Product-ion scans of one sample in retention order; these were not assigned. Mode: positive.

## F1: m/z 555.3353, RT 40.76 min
BEGIN PEAKS
(153.1228 8)
(158.9631 11)
(169.0471 18)
(187.0587 7)
(188.0567 8)
(193.1170 9)
(198.9791 7)
(211.1304 100)
(212.0151 7)
(212.1356 19)
(223.0708 7)
(235.0350 7)
(239.1613 23)
(240.1641 16)
(305.3116 7)
(313.1792 8)
(357.0505 8)
(357.1907 77)
(358.1908 20)
(385.2216 21)
(386.2200 11)
(387.2206 10)
(388.2386 7)
(409.2929 92)
(410.2931 40)
(465.2404 8)
(466.2561 8)
(552.6381 7)
END PEAKS

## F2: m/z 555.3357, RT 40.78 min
BEGIN PEAKS
(114.0572 7)
(120.9626 6)
(149.1020 7)
(158.8444 6)
(158.9679 5)
(169.0473 11)
(170.0488 7)
(187.0580 23)
(198.9734 7)
(198.9986 6)
(211.1308 66)
(229.1411 6)
(239.1626 15)
(313.1807 11)
(315.1669 7)
(351.2543 6)
(357.1910 100)
(358.1912 24)
(358.2464 7)
(359.1965 9)
(359.2595 7)
(385.2207 19)
(386.2256 12)
(409.2933 79)
(410.2953 26)
(411.2993 10)
(421.2180 7)
(553.3448 5)
END PEAKS

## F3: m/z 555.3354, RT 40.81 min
BEGIN PEAKS
(129.9840 13)
(146.9971 11)
(169.0456 13)
(187.0571 16)
(211.1313 79)
(212.1303 19)
(226.9543 12)
(239.1606 33)
(247.1773 10)
(301.2084 11)
(313.0946 10)
(313.1870 11)
(339.1791 10)
(357.1905 100)
(358.1945 48)
(359.1956 11)
(385.2178 19)
(386.2243 13)
(409.2931 81)
(410.2955 30)
(411.3435 11)
(412.3160 13)
(444.3393 12)
(465.2305 16)
(492.3293 12)
(515.3223 10)
(552.6404 16)
(553.3792 13)
END PEAKS

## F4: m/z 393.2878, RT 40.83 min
BEGIN PEAKS
(166.8263 75)
(281.1741 71)
(334.2810 68)
(391.1923 61)
(391.2397 100)
(391.3126 54)
(393.2903 75)
END PEAKS

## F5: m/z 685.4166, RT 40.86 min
BEGIN PEAKS
(200.9473 70)
(226.9448 100)
(235.1724 48)
(243.1410 43)
(274.9287 53)
(296.9891 50)
(362.9298 45)
(433.2975 53)
(461.3203 53)
(465.2437 73)
(617.5065 68)
(619.4103 40)
(619.5350 48)
(621.4717 53)
(667.8304 53)
(682.5621 82)
END PEAKS

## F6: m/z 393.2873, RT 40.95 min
BEGIN PEAKS
(149.0243 100)
(167.0318 81)
(184.0765 67)
(264.2687 67)
(281.1751 67)
(391.1924 59)
END PEAKS

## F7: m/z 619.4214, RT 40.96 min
BEGIN PEAKS
(109.0985 45)
(182.8954 37)
(226.9528 74)
(236.2357 69)
(252.2803 39)
(264.2701 100)
(281.9425 45)
(282.9484 41)
(343.2250 43)
(349.2140 29)
(413.2047 39)
(433.3552 47)
(481.2598 63)
(482.2814 27)
(617.2968 27)
(617.4550 45)
(617.4904 27)
END PEAKS

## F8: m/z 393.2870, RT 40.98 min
BEGIN PEAKS
(133.0991 46)
(149.0242 85)
(150.0285 41)
(180.1360 41)
(184.0608 52)
(222.1215 52)
(263.1713 46)
(281.1798 57)
(295.1482 46)
(305.1553 63)
(372.1801 43)
(391.1932 100)
END PEAKS

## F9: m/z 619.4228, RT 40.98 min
BEGIN PEAKS
(115.0830 70)
(158.9696 50)
(236.2376 59)
(239.1530 45)
(249.1518 52)
(261.0659 43)
(264.2699 70)
(282.2731 50)
(305.2074 45)
(319.2110 57)
(338.3503 45)
(481.2738 100)
(482.1597 45)
(482.2661 36)
(617.3959 43)
(617.4526 30)
(617.5008 61)
END PEAKS

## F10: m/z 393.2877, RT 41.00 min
BEGIN PEAKS
(131.0562 68)
(141.0933 68)
(149.0257 64)
(184.0750 82)
(351.2169 75)
(391.1943 100)
(393.2854 68)
END PEAKS

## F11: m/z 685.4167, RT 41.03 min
BEGIN PEAKS
(118.0909 51)
(158.9626 85)
(215.1447 54)
(226.9506 100)
(319.2216 46)
(348.3014 46)
(390.9191 49)
(402.2757 56)
(485.1419 51)
(552.3458 54)
(618.5219 34)
(619.5320 37)
(682.5413 37)
(683.5602 41)
END PEAKS

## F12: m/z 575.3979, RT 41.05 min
BEGIN PEAKS
(133.9931 73)
(139.0390 85)
(166.0875 100)
(226.9514 73)
(242.9318 73)
(298.2787 69)
(362.9247 85)
(401.3098 85)
(438.2356 54)
(438.2869 77)
(506.3031 88)
(573.2371 58)
(573.3716 54)
(573.4438 50)
END PEAKS

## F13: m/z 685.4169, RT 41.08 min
BEGIN PEAKS
(166.0566 37)
(226.9532 100)
(265.9586 41)
(270.9657 41)
(299.0760 45)
(330.2395 39)
(362.9209 27)
(441.0675 49)
(617.5191 31)
(618.5153 53)
(619.5179 76)
END PEAKS

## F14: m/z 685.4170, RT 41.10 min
BEGIN PEAKS
(90.9735 56)
(139.0693 53)
(158.9586 47)
(180.0879 61)
(213.1428 56)
(237.1675 61)
(270.0149 53)
(292.9556 53)
(299.2042 61)
(364.0806 53)
(370.2873 72)
(392.3040 53)
(503.0103 56)
(537.5433 58)
(617.5228 92)
(618.5424 67)
(681.5415 72)
(682.5506 100)
END PEAKS

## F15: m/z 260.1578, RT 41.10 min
BEGIN PEAKS
(141.0531 5)
(146.0612 16)
(147.0659 8)
(159.0656 6)
(162.1289 5)
(175.0189 4)
(175.0632 100)
(176.0676 18)
(177.0720 4)
(188.0708 16)
(189.0784 7)
(190.0925 5)
(200.1134 5)
END PEAKS

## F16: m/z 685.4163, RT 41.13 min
BEGIN PEAKS
(226.0417 63)
(226.9534 77)
(227.0443 100)
(227.9561 80)
(295.1109 80)
(297.2839 67)
(317.1612 63)
(429.1107 70)
(527.4771 67)
(528.3725 67)
(617.5235 87)
(618.5072 63)
(619.5185 77)
(682.5696 87)
END PEAKS

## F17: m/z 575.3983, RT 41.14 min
BEGIN PEAKS
(118.0931 58)
(133.0832 85)
(166.1001 88)
(237.1065 58)
(238.0475 64)
(310.1779 58)
(315.1706 61)
(377.2226 73)
(437.2437 52)
(439.2518 64)
(440.2790 64)
(441.3060 100)
(465.2994 61)
(511.2951 76)
(571.3873 85)
(573.3427 58)
(573.3936 45)
(573.5207 70)
END PEAKS

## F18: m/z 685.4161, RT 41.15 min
BEGIN PEAKS
(158.9634 40)
(177.1178 53)
(226.9516 100)
(242.9242 56)
(257.0911 51)
(259.1452 44)
(299.1966 44)
(323.1668 47)
(430.9120 53)
(511.3916 44)
(617.5178 63)
(643.1358 47)
(681.5093 42)
(683.5233 40)
(683.6229 40)
END PEAKS

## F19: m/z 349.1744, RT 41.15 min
BEGIN PEAKS
(225.1606 37)
(292.1703 57)
(346.0713 41)
(347.1666 100)
END PEAKS

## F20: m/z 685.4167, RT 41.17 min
BEGIN PEAKS
(158.9722 73)
(195.0049 73)
(226.9603 70)
(228.9838 70)
(235.1692 67)
(244.9192 63)
(245.2243 70)
(255.2324 63)
(264.2596 70)
(294.9384 50)
(363.2353 63)
(459.2925 63)
(474.2938 63)
(511.3689 50)
(617.5114 100)
(619.5179 57)
(620.5240 70)
(629.4628 80)
(683.6235 87)
END PEAKS

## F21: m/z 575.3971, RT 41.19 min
BEGIN PEAKS
(198.0795 42)
(207.0673 40)
(209.0865 42)
(226.9522 71)
(265.1847 42)
(270.9764 42)
(301.2117 37)
(329.2392 44)
(378.8846 38)
(433.2887 38)
(437.2300 56)
(573.3941 100)
END PEAKS

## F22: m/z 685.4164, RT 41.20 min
BEGIN PEAKS
(158.9671 72)
(226.9516 100)
(294.9295 63)
(302.2790 66)
(348.3013 59)
(511.3709 63)
(512.3839 41)
(534.2292 69)
(608.3896 72)
(617.5148 59)
(619.5308 47)
(665.5089 75)
(681.4491 59)
(681.5631 50)
(683.3860 66)
(683.6334 44)
END PEAKS

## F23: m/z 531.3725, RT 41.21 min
BEGIN PEAKS
(143.1125 42)
(153.1619 49)
(158.9682 100)
(167.0314 51)
(191.0321 44)
(226.9494 36)
(227.0240 29)
(275.2512 44)
(311.1093 44)
(328.2437 51)
(393.2076 78)
(393.2924 69)
(396.2202 42)
(462.3093 42)
(511.4197 44)
(517.2505 42)
(517.3381 29)
(529.3430 53)
(529.4125 49)
END PEAKS

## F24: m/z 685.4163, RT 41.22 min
BEGIN PEAKS
(135.0005 69)
(195.0989 72)
(226.9470 86)
(261.8049 66)
(311.2520 55)
(317.2135 83)
(345.2461 72)
(561.3962 72)
(600.4158 90)
(617.5031 100)
(619.5182 55)
(620.5290 45)
(682.5604 62)
(683.4160 45)
END PEAKS

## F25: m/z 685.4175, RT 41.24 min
BEGIN PEAKS
(158.9746 34)
(225.0441 43)
(226.9525 100)
(341.2606 41)
(348.3200 34)
(431.2218 38)
(441.2931 36)
(511.3736 55)
(617.5168 25)
(620.5465 27)
(670.4684 34)
(683.4285 45)
END PEAKS

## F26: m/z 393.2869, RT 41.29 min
BEGIN PEAKS
(109.1004 100)
(149.0247 71)
(391.1958 67)
END PEAKS

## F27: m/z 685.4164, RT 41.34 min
BEGIN PEAKS
(109.1000 41)
(121.0086 51)
(158.9648 54)
(225.0354 57)
(226.9510 100)
(240.9678 62)
(260.1769 65)
(333.2276 54)
(344.2132 54)
(419.2780 62)
(448.3473 54)
(478.3473 51)
(482.2474 54)
(511.3584 35)
(617.3776 38)
(618.4957 46)
(681.5740 65)
END PEAKS

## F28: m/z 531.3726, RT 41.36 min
BEGIN PEAKS
(120.9816 42)
(158.9619 100)
(158.9872 56)
(211.0637 47)
(216.9247 53)
(226.9553 87)
(298.2136 47)
(315.1951 44)
(339.1775 44)
(393.2134 84)
(489.2986 62)
(529.3763 80)
END PEAKS

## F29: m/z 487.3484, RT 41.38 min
BEGIN PEAKS
(136.1144 53)
(158.9648 58)
(226.9557 42)
(260.1642 67)
(287.1888 58)
(296.2940 56)
(301.2087 81)
(353.1770 36)
(411.1181 56)
(419.1763 56)
(421.2355 42)
(439.3117 61)
(440.1832 56)
(443.2297 64)
(453.2192 61)
(484.2700 100)
(484.3721 69)
(485.3210 42)
(485.3525 47)
(485.5149 61)
END PEAKS

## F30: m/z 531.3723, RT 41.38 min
BEGIN PEAKS
(120.9836 32)
(158.9628 100)
(190.0418 32)
(195.0000 27)
(226.9516 50)
(278.2456 42)
(393.2268 32)
(394.2191 45)
(433.2769 31)
(492.2459 32)
(529.3614 47)
END PEAKS

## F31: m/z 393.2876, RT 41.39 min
BEGIN PEAKS
(129.9864 86)
(149.0245 62)
(158.9598 72)
(187.0276 66)
(251.0434 79)
(281.1705 97)
(332.1179 72)
(391.1924 86)
(393.2838 100)
END PEAKS

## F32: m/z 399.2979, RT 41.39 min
BEGIN PEAKS
(101.0550 43)
(116.9980 51)
(129.9818 38)
(193.1546 43)
(281.2566 40)
(283.2713 34)
(311.2764 62)
(311.3011 100)
(397.2550 49)
(397.3077 34)
END PEAKS

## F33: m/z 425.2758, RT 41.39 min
BEGIN PEAKS
(133.0512 54)
(135.1210 63)
(149.0196 37)
(149.0421 67)
(165.9902 50)
(167.0589 31)
(168.0717 48)
(213.0676 40)
(221.0591 38)
(239.0856 38)
(309.2809 63)
(315.1217 100)
(316.1259 38)
(325.2614 38)
(387.2875 38)
(423.2188 25)
(423.3391 40)
END PEAKS

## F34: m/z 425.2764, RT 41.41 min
BEGIN PEAKS
(111.1204 61)
(133.0508 100)
(134.0549 61)
(149.0474 58)
(150.0481 58)
(157.1199 67)
(161.1331 70)
(167.0552 64)
(167.1042 51)
(189.0191 58)
(288.1769 58)
(301.1534 70)
(315.1195 97)
(316.1237 73)
(347.1782 67)
(422.2227 61)
(423.2020 39)
END PEAKS

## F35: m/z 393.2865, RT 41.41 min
BEGIN PEAKS
(83.0393 86)
(135.0101 95)
(149.0244 86)
(163.0419 91)
(304.0312 100)
(337.1994 86)
(377.3037 86)
(391.2018 100)
END PEAKS

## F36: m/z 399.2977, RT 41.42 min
BEGIN PEAKS
(253.1023 33)
(265.0166 36)
(270.1558 40)
(283.2624 28)
(311.2909 31)
(340.3615 100)
(379.3199 86)
(381.3235 40)
(397.2943 29)
(397.3466 34)
(397.4460 31)
END PEAKS

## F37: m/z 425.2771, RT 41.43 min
BEGIN PEAKS
(127.1096 40)
(133.0503 69)
(149.0414 38)
(167.0548 100)
(167.1021 65)
(168.0586 46)
(189.0143 33)
(279.1614 46)
(286.1750 48)
(299.1963 77)
(301.1431 46)
(309.2013 42)
(315.1180 44)
(315.1597 42)
(319.1967 50)
(323.1593 56)
(385.2939 44)
(423.2180 42)
END PEAKS

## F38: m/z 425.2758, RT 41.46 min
BEGIN PEAKS
(135.0378 55)
(146.9755 50)
(149.0431 95)
(151.1486 71)
(167.0554 61)
(167.1042 50)
(189.0132 100)
(221.0620 53)
(231.0980 58)
(281.1768 39)
(301.1481 34)
(315.1267 68)
(385.2240 53)
(386.2472 55)
(423.2053 90)
END PEAKS

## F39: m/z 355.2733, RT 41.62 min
BEGIN PEAKS
(97.0478 72)
(117.0927 69)
(227.1702 83)
(296.3008 100)
END PEAKS

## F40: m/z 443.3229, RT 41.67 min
BEGIN PEAKS
(157.0873 88)
(189.0122 80)
(260.1702 76)
(265.0519 84)
(271.1204 92)
(283.2661 76)
(301.1323 100)
(315.1633 88)
(329.1720 76)
(441.3277 52)
END PEAKS

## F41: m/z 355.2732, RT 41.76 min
BEGIN PEAKS
(161.1002 72)
(296.2981 48)
(297.9355 69)
(340.3540 100)
END PEAKS

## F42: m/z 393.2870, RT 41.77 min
BEGIN PEAKS
(90.9755 50)
(149.0256 100)
(281.1755 61)
(390.2994 47)
(391.2849 55)
(391.4540 53)
END PEAKS

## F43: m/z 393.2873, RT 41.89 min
BEGIN PEAKS
(91.0534 69)
(95.0873 69)
(191.0271 72)
(251.0454 62)
(305.1626 78)
(345.2360 62)
(390.3065 66)
(391.1948 100)
END PEAKS

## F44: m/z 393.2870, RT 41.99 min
BEGIN PEAKS
(149.0249 43)
(167.0342 59)
(184.0777 57)
(207.0530 45)
(211.9948 43)
(240.9644 43)
(251.0617 100)
(281.1783 30)
END PEAKS

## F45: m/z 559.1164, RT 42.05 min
BEGIN PEAKS
(109.1026 48)
(145.0532 42)
(151.9783 38)
(173.0757 40)
(216.9246 38)
(218.9236 54)
(225.0624 37)
(226.9584 35)
(267.0043 38)
(268.9900 44)
(287.2019 56)
(299.0569 33)
(305.0059 40)
(339.3018 42)
(356.0661 38)
(357.0711 37)
(358.0784 33)
(360.2549 46)
(384.1784 50)
(441.2846 38)
(465.2266 100)
(517.2422 40)
END PEAKS

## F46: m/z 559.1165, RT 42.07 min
BEGIN PEAKS
(149.0441 53)
(167.0523 58)
(188.9276 63)
(198.9718 85)
(208.0327 48)
(218.9766 50)
(223.0693 50)
(225.0397 48)
(225.0620 43)
(227.0501 53)
(268.0035 35)
(286.0091 70)
(299.0584 43)
(326.2049 53)
(353.2620 50)
(355.0674 38)
(356.0732 48)
(357.0646 100)
(358.0810 43)
(360.0362 48)
(403.2256 58)
(417.0373 53)
(440.3622 53)
(441.2973 48)
(465.2323 48)
(556.3862 53)
(557.4402 53)
END PEAKS

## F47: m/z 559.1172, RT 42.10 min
BEGIN PEAKS
(198.9718 67)
(224.0641 64)
(225.0609 62)
(267.9965 62)
(301.0653 90)
(356.0721 66)
(357.0655 93)
(358.0610 100)
(465.2340 64)
END PEAKS

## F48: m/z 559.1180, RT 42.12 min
BEGIN PEAKS
(357.0703 100)
(358.0675 61)
END PEAKS

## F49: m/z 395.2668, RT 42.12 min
BEGIN PEAKS
(120.9845 6)
(141.9947 7)
(149.1312 6)
(211.1243 6)
(226.9529 5)
(376.1611 6)
(393.2105 100)
(393.2975 13)
END PEAKS

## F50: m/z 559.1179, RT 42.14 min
BEGIN PEAKS
(224.0630 100)
(357.0674 96)
END PEAKS

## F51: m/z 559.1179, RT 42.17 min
BEGIN PEAKS
(223.0641 89)
(357.0706 100)
END PEAKS

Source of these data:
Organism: Pseudomonas aeruginosa
Instrument: maXis
Preparation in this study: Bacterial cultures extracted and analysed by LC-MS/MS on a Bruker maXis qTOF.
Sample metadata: genotype: wild type; strain: PAO1
Title: Paeruginosa PAO1 - PhzF2 metabolomics
Accession: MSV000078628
